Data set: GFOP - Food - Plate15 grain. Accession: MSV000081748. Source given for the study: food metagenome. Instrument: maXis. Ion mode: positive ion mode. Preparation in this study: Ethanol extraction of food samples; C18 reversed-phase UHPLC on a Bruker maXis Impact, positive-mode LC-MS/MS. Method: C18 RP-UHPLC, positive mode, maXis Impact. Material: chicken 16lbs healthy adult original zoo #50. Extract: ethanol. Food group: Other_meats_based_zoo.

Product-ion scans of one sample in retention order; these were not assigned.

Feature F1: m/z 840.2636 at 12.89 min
Ion m/z = 583.3947,554.3721,525.8529,525.3503,496.3273,467.3108,438.2880,409.2664,380.2449,186.1230
Rel. Int. = 69,54,38,66,67,74,100,57,39,42

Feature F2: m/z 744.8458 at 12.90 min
Ion m/z = 744.8419,563.3749,525.3484,467.3159,447.2957,438.2832,409.2656,380.2423,308.2910,306.2823
Rel. Int. = 100,5,8,5,7,7,7,5,7,5

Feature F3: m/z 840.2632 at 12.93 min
Ion m/z = 612.4134,583.3920,554.8729,554.3701,525.3492,496.3312,467.8114,467.3097,409.2673,380.2444
Rel. Int. = 56,60,60,77,66,83,56,100,61,56

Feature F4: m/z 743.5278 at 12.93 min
Ion m/z = 737.5024,679.4589,621.4155,525.8515,467.3123,447.2963,438.2804,409.2613,389.2563,117.0900
Rel. Int. = 96,87,77,99,94,97,100,72,79,83

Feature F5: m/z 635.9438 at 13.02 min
Ion m/z = 633.6436,554.3660,525.8585,525.3515,505.3345,496.3228,447.2910,438.2897,369.3837,367.3693
Rel. Int. = 27,31,29,28,36,33,38,28,100,62

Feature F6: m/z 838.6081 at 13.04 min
Ion m/z = 612.4161,583.3907,554.3717,525.3495,496.3305,467.8105,467.3079,438.7903,438.2870,409.2663
Rel. Int. = 51,70,66,78,97,52,100,56,74,65

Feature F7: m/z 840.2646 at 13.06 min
Ion m/z = 583.3922,554.8723,554.3713,525.8545,525.3492,496.3291,467.8094,467.3112,438.2880,409.2663
Rel. Int. = 46,49,71,49,82,100,51,81,65,57

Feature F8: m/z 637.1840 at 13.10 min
Ion m/z = 637.1835,621.4142,563.3738,554.8763,525.8483,525.3560,496.8335,496.3317,438.2833,409.7668
Rel. Int. = 100,5,5,5,5,8,7,10,5,4

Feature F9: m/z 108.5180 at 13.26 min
Ion m/z = 106.0159,101.9491,100.9452,99.9484,97.0112,90.9474,72.9380,57.9374
Rel. Int. = 41,19,18,100,56,69,25,42
